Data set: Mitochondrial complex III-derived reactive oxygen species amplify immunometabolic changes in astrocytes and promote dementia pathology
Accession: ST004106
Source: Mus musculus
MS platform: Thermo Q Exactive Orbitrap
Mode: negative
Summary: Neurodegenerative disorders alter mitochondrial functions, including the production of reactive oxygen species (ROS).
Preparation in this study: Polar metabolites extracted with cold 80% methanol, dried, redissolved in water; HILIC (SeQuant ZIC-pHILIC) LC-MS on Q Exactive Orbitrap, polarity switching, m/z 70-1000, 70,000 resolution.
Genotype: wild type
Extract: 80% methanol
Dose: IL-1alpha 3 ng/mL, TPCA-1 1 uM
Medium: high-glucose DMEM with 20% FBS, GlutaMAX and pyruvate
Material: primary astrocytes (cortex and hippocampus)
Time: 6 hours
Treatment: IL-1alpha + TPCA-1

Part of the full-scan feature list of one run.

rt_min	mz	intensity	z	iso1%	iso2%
15.71	135.971	2.7e4	-	-	-
15.73	601.010	1.6e5	-	-	-
15.73	132.030	9.8e4	-	-	-
15.73	238.870	5.8e4	-	-	-
15.73	720.968	4.5e4	-	-	-
15.73	159.894	3.1e4	-	-	-
15.73	320.063	2.8e4	-	-	-
15.75	325.065	9.3e4	1	17	-
15.75	281.031	4.2e4	-	-	-
15.75	504.976	3.5e4	-	-	-
15.75	156.925	2.8e4	-	-	-
15.75	457.020	2.7e4	-	-	-
15.77	289.010	2.7e5	-	-	-
15.77	385.016	1.4e5	-	-	-
15.77	175.025	9.2e4	-	-	-
15.77	154.062	8.9e4	-	-	-
15.77	698.986	8.3e4	-	-	-
15.77	185.090	8.1e4	-	-	-
15.77	622.991	3.4e4	-	-	-
15.77	121.041	3.4e4	-	-	-
15.77	438.082	3.0e4	-	-	-
15.79	319.063	2.6e5	-	-	-
15.79	227.101	2.1e5	-	-	-
15.79	243.075	2.0e5	-	-	-
15.79	402.995	1.4e5	-	-	-
15.79	287.110	1.4e5	1	23	17
15.79	313.186	9.7e4	-	-	-
15.79	241.086	7.5e4	-	-	-
15.79	289.512	4.4e4	-	-	-
15.79	411.150	3.9e4	-	-	-
15.79	369.113	3.7e4	-	-	-
15.79	433.144	3.6e4	-	-	-
15.81	347.060	1.0e5	-	-	-
15.81	115.921	3.7e4	-	-	-
15.83	363.021	8.4e4	-	-	-
15.83	145.104	7.3e4	-	-	-
15.83	373.194	4.7e4	-	-	-
15.83	309.104	3.5e4	-	-	-
15.83	249.027	3.4e4	-	-	-
15.83	602.013	3.0e4	-	-	-
15.83	137.987	2.9e4	-	-	-
15.85	204.033	2.0e5	-	-	-
15.85	436.840	3.7e4	-	-	-
15.87	407.068	2.8e4	-	-	-
15.90	248.023	3.8e5	-	-	-
15.92	121.040	2.9e4	-	-	-
15.94	126.056	6.6e4	-	-	-
15.94	135.031	4.3e4	-	-	-
16.00	233.030	1.2e5	-	-	-
16.11	341.191	3.7e4	-	-	-
16.13	173.096	6.3e4	-	-	-
16.13	489.019	5.6e4	-	-	-
16.15	135.031	4.0e4	-	-	-
16.17	413.022	9.1e4	-	-	-
16.17	467.034	6.6e4	-	-	-
16.21	511.000	3.6e4	-	-	-
16.21	685.108	2.7e4	-	-	-
16.23	391.040	2.0e5	-	-	-
16.23	156.912	8.3e4	-	-	-
16.23	173.957	4.5e4	-	-	-
16.23	397.119	4.0e4	-	-	-
16.23	485.026	3.7e4	-	-	-
16.25	347.216	2.5e5	-	-	-
16.25	369.198	2.3e5	-	-	-
16.25	445.193	2.1e5	1	16	-
16.25	369.058	1.1e5	-	-	-
16.25	237.124	1.0e5	-	-	-
16.25	467.175	1.0e5	-	-	-
16.25	619.304	9.0e4	1	24	-
16.25	565.153	8.8e4	-	-	-
16.25	231.063	7.3e4	-	-	-
16.25	489.001	4.8e4	-	-	-
16.25	135.031	4.1e4	-	-	-
16.25	236.100	3.5e4	-	-	-
16.25	641.146	3.4e4	-	-	-
16.25	641.287	2.9e4	-	-	-
16.25	435.074	2.7e4	-	-	-
16.25	557.303	2.7e4	-	-	-
16.28	543.169	1.3e5	1	13	-
16.28	156.078	1.1e5	-	-	-
16.28	521.327	8.0e4	-	-	-
16.28	383.192	4.9e4	-	-	-
16.28	211.078	4.0e4	-	-	-
16.28	663.126	3.1e4	-	-	-
16.30	235.953	1.7e5	-	-	-
16.30	174.102	1.6e5	-	-	-
16.30	209.081	1.1e5	-	-	-
16.30	94.981	9.9e4	-	-	-
16.30	489.157	5.9e4	-	-	-
16.30	272.085	4.7e4	-	-	-
16.30	313.931	4.1e4	-	-	-
16.30	429.206	2.9e4	-	-	-
16.32	451.201	4.5e4	-	-	-
16.32	348.220	4.3e4	-	-	-
16.32	258.082	3.9e4	-	-	-
16.32	233.060	2.7e4	-	-	-
16.34	315.116	9.3e4	-	-	-
16.34	337.110	8.9e4	-	-	-
16.34	232.979	7.9e4	-	-	-
16.34	353.072	6.0e4	-	-	-
16.34	487.014	3.7e4	-	-	-
16.34	370.202	2.9e4	-	-	-
16.34	195.086	2.7e4	-	-	-
16.36	154.947	4.3e4	-	-	-
16.36	174.988	3.6e4	-	-	-
16.38	375.066	1.1e5	-	-	-
16.38	256.111	5.1e4	-	-	-
16.38	309.037	3.1e4	-	-	-
16.38	587.134	2.9e4	-	-	-
16.38	277.089	2.8e4	-	-	-
16.40	174.954	3.5e4	-	-	-
16.40	155.010	3.1e4	-	-	-
16.42	150.019	2.9e4	-	-	-
16.42	169.098	2.8e4	-	-	-
16.44	208.934	3.9e5	-	-	-
16.44	210.931	1.6e5	-	-	-
16.44	286.912	4.5e4	-	-	-
16.44	209.934	4.5e4	-	-	-
16.44	191.013	3.7e4	-	-	-
16.55	312.891	6.9e4	-	-	-
16.55	330.901	6.0e4	-	-	-
16.57	253.924	3.5e4	-	-	-
16.62	187.120	1.1e5	-	-	-
16.62	135.031	4.6e4	-	-	-
16.62	121.041	3.5e4	-	-	-
16.62	348.912	3.0e4	-	-	-
16.66	286.057	3.0e4	-	-	-
16.68	304.067	4.2e4	-	-	-
16.77	280.909	3.0e4	-	-	-
16.81	134.895	3.6e5	-	-	-
16.81	172.061	3.1e4	-	-	-
16.83	136.891	1.2e5	-	-	-
16.83	314.893	3.0e4	-	-	-
16.85	342.044	3.3e5	-	-	-
16.85	240.051	2.1e5	1	12	-
16.85	418.039	1.5e5	1	11	-
16.85	424.035	6.5e4	-	-	-
16.85	276.895	6.1e4	-	-	-
16.85	135.895	4.7e4	-	-	-
16.85	364.026	3.9e4	-	-	-
16.85	204.938	3.5e4	-	-	-
16.85	559.981	3.3e4	-	-	-
16.85	80.017	2.9e4	-	-	-
16.85	537.998	2.8e4	-	-	-
16.85	402.052	2.7e4	-	-	-
16.87	419.987	2.2e5	1	20	-
16.87	412.882	3.1e4	-	-	-
16.87	231.949	2.7e4	-	-	-
16.87	483.986	2.7e4	-	-	-
16.90	440.021	1.4e5	-	-	-
16.90	462.004	6.7e4	-	-	-
16.90	320.042	5.4e4	-	-	-
16.90	229.954	5.3e4	-	-	-
16.90	202.029	3.6e4	-	-	-
16.90	216.051	3.0e4	-	-	-
16.90	441.984	2.9e4	-	-	-
16.92	316.889	5.6e4	-	-	-
16.92	343.048	4.3e4	-	-	-
16.92	435.045	4.0e4	-	-	-
16.92	440.008	3.4e4	-	-	-
16.96	256.991	9.6e4	-	-	-
16.96	270.102	9.5e4	-	-	-
16.98	114.934	1.1e5	-	-	-
16.98	202.943	7.5e4	-	-	-
16.98	434.864	3.5e4	-	-	-
16.98	106.041	3.0e4	-	-	-
16.98	272.992	2.8e4	-	-	-
17.01	118.927	7.1e4	-	-	-
17.01	216.853	3.5e4	-	-	-
17.03	192.911	1.4e5	-	-	-
17.03	196.903	1.2e5	-	-	-
17.03	276.937	9.4e4	-	-	-
17.03	273.883	8.6e4	-	-	-
17.05	176.944	3.5e4	-	-	-
17.05	352.849	3.4e4	-	-	-
17.05	178.884	3.2e4	-	-	-
17.05	274.880	3.2e4	-	-	-
17.07	117.929	2.3e5	-	-	-
17.07	260.963	1.1e5	1	17	-
17.07	222.028	6.2e4	-	-	-
17.07	178.960	6.0e4	-	-	-
17.07	456.847	2.8e4	-	-	-
17.09	410.879	8.9e4	-	-	-
17.09	434.851	6.3e4	-	-	-
17.09	191.016	6.3e4	-	-	-
17.09	181.947	3.8e4	-	-	-
17.09	396.853	3.3e4	-	-	-
17.09	418.877	3.1e4	-	-	-
17.09	294.905	2.8e4	-	-	-
17.14	274.872	1.6e5	-	-	-
17.14	176.981	3.0e4	-	-	-
17.16	197.895	5.6e4	-	-	-
17.16	350.860	5.0e4	-	-	-
17.18	312.903	6.3e4	-	-	-
17.18	269.941	5.5e4	-	-	-
17.18	320.913	4.3e4	-	-	-
17.20	342.966	6.6e4	-	-	-
17.20	200.943	4.8e4	-	-	-
17.20	396.895	3.0e4	-	-	-
17.25	223.020	9.6e4	-	-	-
